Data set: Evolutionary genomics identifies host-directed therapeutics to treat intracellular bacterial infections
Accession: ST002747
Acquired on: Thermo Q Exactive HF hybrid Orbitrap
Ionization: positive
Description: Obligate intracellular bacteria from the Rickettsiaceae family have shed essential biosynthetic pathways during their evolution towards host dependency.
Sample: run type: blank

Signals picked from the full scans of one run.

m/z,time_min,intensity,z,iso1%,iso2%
228.0975,8.02,9.0e4,-,-,-
158.1539,8.02,8.6e4,-,-,-
229.1453,8.03,3.4e5,-,-,-
113.9637,8.03,1.7e5,-,-,-
105.0446,8.03,1.1e5,-,-,-
90.0550,8.04,5.1e5,-,-,-
214.0737,8.04,2.6e5,-,-,-
142.0039,8.04,1.5e5,-,-,-
102.1277,8.05,7.7e5,-,-,-
206.1212,8.05,2.8e5,-,-,-
234.0969,8.05,2.3e5,-,-,-
181.9881,8.05,1.1e5,-,-,-
112.0505,8.05,9.2e4,-,-,-
331.1723,8.06,4.7e5,-,-,-
256.0066,8.06,1.7e5,-,-,-
111.0553,8.06,9.3e4,-,-,-
285.0648,8.07,2.1e5,-,-,-
261.0413,8.07,2.1e5,-,-,-
196.2189,8.07,9.0e4,-,-,-
90.0549,8.08,9.9e5,-,-,-
330.1180,8.08,3.7e5,-,-,-
92.8215,8.08,2.8e5,-,-,-
422.1840,8.08,2.1e5,-,-,-
333.1259,8.08,9.5e4,-,-,-
537.5349,8.08,9.1e4,-,-,-
342.9467,8.08,8.2e4,-,-,-
134.1003,8.09,1.0e6,-,-,-
192.9985,8.09,8.3e5,-,-,-
214.9803,8.09,6.5e5,-,-,-
234.0250,8.09,5.0e5,-,-,-
93.3266,8.09,2.9e5,-,-,-
219.1741,8.09,1.4e5,-,-,-
211.0964,8.09,1.4e5,-,-,-
243.0554,8.09,1.3e5,-,-,-
132.0654,8.09,1.3e5,-,-,-
287.0653,8.09,1.2e5,-,-,-
234.0018,8.09,1.0e5,-,-,-
223.9958,8.09,9.9e4,-,-,-
196.1187,8.09,9.4e4,-,-,-
505.0037,8.09,8.1e4,-,-,-
184.0732,8.10,1.5e6,1,9,-
239.0592,8.10,6.5e5,-,-,-
331.1260,8.10,5.5e5,-,-,-
146.1651,8.10,3.7e5,-,-,-
91.0542,8.10,2.4e5,-,-,-
280.0860,8.10,2.4e5,-,-,-
477.1114,8.10,1.7e5,-,-,-
386.9102,8.10,1.4e5,-,-,-
380.9998,8.10,1.3e5,-,-,-
244.9697,8.10,6.2e5,-,-,-
241.0596,8.10,3.2e5,-,-,-
569.1771,8.10,2.2e5,-,-,-
263.0416,8.10,2.1e5,-,-,-
266.9517,8.10,2.1e5,-,-,-
339.0368,8.10,1.8e5,-,-,-
229.0462,8.10,1.8e5,-,-,-
483.0218,8.10,1.6e5,-,-,-
359.0180,8.10,1.4e5,-,-,-
237.1693,8.10,1.3e5,-,-,-
356.2792,8.10,1.3e5,-,-,-
204.9517,8.10,1.2e5,-,-,-
234.1335,8.10,1.1e5,-,-,-
236.0253,8.10,1.1e5,-,-,-
214.1014,8.11,6.8e5,-,-,-
214.1087,8.11,2.2e5,-,-,-
77.0389,8.12,3.6e5,-,-,-
285.9962,8.12,4.7e5,-,-,-
307.9781,8.12,3.2e5,-,-,-
198.0872,8.12,1.0e5,-,-,-
117.0909,8.13,1.3e5,-,-,-
112.0505,8.13,1.2e5,-,-,-
102.0912,8.13,1.2e5,-,-,-
431.0505,8.13,8.5e4,-,-,-
116.0817,8.13,8.4e4,-,-,-
72.0444,8.14,1.5e5,-,-,-
136.0617,8.14,8.6e5,-,-,-
83.0604,8.14,4.9e5,-,-,-
137.0376,8.14,2.9e5,-,-,-
197.1674,8.14,1.1e5,-,-,-
196.2208,8.14,8.4e4,-,-,-
161.0920,8.15,2.2e5,-,-,-
89.0709,8.15,1.9e5,-,-,-
214.1496,8.15,1.5e5,-,-,-
333.9496,8.15,1.2e5,-,-,-
236.0730,8.15,1.1e5,-,-,-
214.0735,8.16,2.5e5,-,-,-
196.1589,8.16,2.3e5,-,-,-
196.1611,8.16,2.2e5,-,-,-
60.0639,8.16,1.3e5,-,-,-
213.2115,8.16,8.8e4,-,-,-
214.0667,8.16,8.7e4,-,-,-
214.0310,8.16,2.4e5,-,-,-
196.1551,8.16,1.1e5,-,-,-
330.1696,8.16,8.6e4,-,-,-
240.9247,8.16,8.4e4,-,-,-
214.1050,8.17,2.7e5,-,-,-
184.0936,8.17,1.8e5,-,-,-
109.0760,8.17,8.5e4,-,-,-
61.0398,8.18,5.1e5,-,-,-
196.1777,8.18,2.0e5,-,-,-
207.0823,8.18,1.8e5,-,-,-
119.0814,8.18,8.3e4,-,-,-
97.9687,8.19,1.3e5,-,-,-
98.9842,8.19,9.6e4,-,-,-
90.9766,8.20,1.6e5,-,-,-
251.8887,8.20,9.1e4,-,-,-
116.1433,8.20,8.9e4,-,-,-
129.1021,8.21,3.0e5,-,-,-
170.0271,8.21,9.2e4,-,-,-
214.1454,8.21,2.2e5,-,-,-
129.0657,8.21,1.8e5,-,-,-
134.0971,8.22,1.3e6,-,-,-
196.1789,8.22,2.2e5,-,-,-
183.9886,8.22,1.3e5,-,-,-
133.0909,8.22,1.1e5,-,-,-
142.9963,8.22,1.0e5,-,-,-
214.0989,8.23,6.5e5,-,-,-
159.9690,8.23,2.0e5,-,-,-
113.9637,8.23,2.2e5,-,-,-
186.9808,8.23,1.3e5,-,-,-
170.0963,8.23,1.1e5,-,-,-
167.1296,8.24,1.3e5,-,-,-
148.6565,8.24,9.9e4,-,-,-
120.0655,8.25,9.0e5,1,6,-
102.0549,8.25,1.8e5,-,-,-
189.1232,8.25,1.3e5,-,-,-
214.1015,8.25,6.2e5,-,-,-
209.9456,8.26,1.4e5,-,-,-
195.0797,8.27,8.7e5,1,7,-
141.9585,8.27,7.7e5,-,-,-
210.1576,8.27,5.5e5,-,-,-
217.0614,8.27,1.8e5,-,-,-
173.0919,8.27,1.0e5,-,-,-
203.1137,8.28,1.9e5,-,-,-
181.9881,8.28,1.3e5,-,-,-
142.0038,8.28,1.3e5,-,-,-
105.0444,8.28,8.4e4,-,-,-
196.1175,8.28,8.7e4,-,-,-
90.9766,8.29,2.5e5,-,-,-
172.9562,8.29,2.3e5,-,-,-
112.0869,8.30,2.7e5,-,-,-
180.9895,8.30,1.8e5,-,-,-
199.9751,8.30,8.3e4,-,-,-
157.0923,8.30,2.9e5,-,-,-
91.0403,8.30,2.3e5,-,-,-
196.1554,8.30,1.2e5,-,-,-
154.0803,8.30,1.1e5,-,-,-
152.0677,8.30,8.4e4,-,-,-
174.9532,8.30,8.2e4,-,-,-
102.1277,8.31,7.7e5,-,-,-
151.0614,8.31,3.9e5,-,-,-
196.1802,8.31,2.4e5,-,-,-
178.0747,8.31,1.1e5,-,-,-
206.1020,8.31,8.9e4,-,-,-
273.9942,8.32,1.1e5,-,-,-
199.1693,8.32,9.1e4,-,-,-
114.0913,8.32,9.3e5,-,-,-
214.0668,8.32,1.3e5,-,-,-
105.0447,8.33,8.7e4,-,-,-
162.0219,8.34,2.9e5,-,-,-
167.1297,8.34,1.7e5,-,-,-
88.0757,8.35,6.8e5,-,-,-
223.9880,8.35,2.8e5,-,-,-
428.0363,8.35,2.1e5,-,-,-
255.1009,8.35,1.6e5,-,-,-
328.9151,8.35,9.9e4,-,-,-
157.1699,8.35,4.8e5,1,9,-
184.0580,8.35,2.2e5,-,-,-
125.0968,8.35,1.7e5,-,-,-
61.0398,8.38,5.7e5,-,-,-
139.9878,8.38,1.6e5,-,-,-
197.9461,8.38,1.3e5,-,-,-
227.9351,8.38,1.2e5,-,-,-
234.1150,8.38,8.3e4,-,-,-
76.0393,8.39,8.1e5,-,-,-
140.9957,8.41,8.3e4,-,-,-
105.0446,8.41,9.5e4,-,-,-
253.1795,8.41,9.1e4,-,-,-
97.0284,8.41,8.5e4,-,-,-
91.0542,8.42,1.5e5,-,-,-
220.8909,8.42,1.0e5,-,-,-
136.0617,8.43,8.2e5,1,8,-
234.9563,8.43,5.5e5,-,-,-
196.1556,8.44,9.8e4,-,-,-
360.1497,8.44,6.4e5,1,14,-
214.1118,8.44,1.5e5,-,-,-
365.1052,8.45,7.6e5,1,16,-
193.9297,8.45,2.0e5,-,-,-
214.0702,8.45,1.7e5,-,-,-
252.1439,8.46,6.3e5,-,-,-
255.1008,8.46,5.6e5,-,-,-
87.0917,8.46,1.2e5,-,-,-
214.0799,8.47,7.5e5,-,-,-
214.0332,8.47,2.4e5,-,-,-
214.0669,8.47,1.0e5,-,-,-
114.0913,8.48,9.7e5,-,-,-
291.9065,8.48,2.5e5,-,-,-
196.1610,8.48,2.2e5,-,-,-
261.9172,8.48,2.2e5,-,-,-
313.8885,8.48,1.9e5,-,-,-
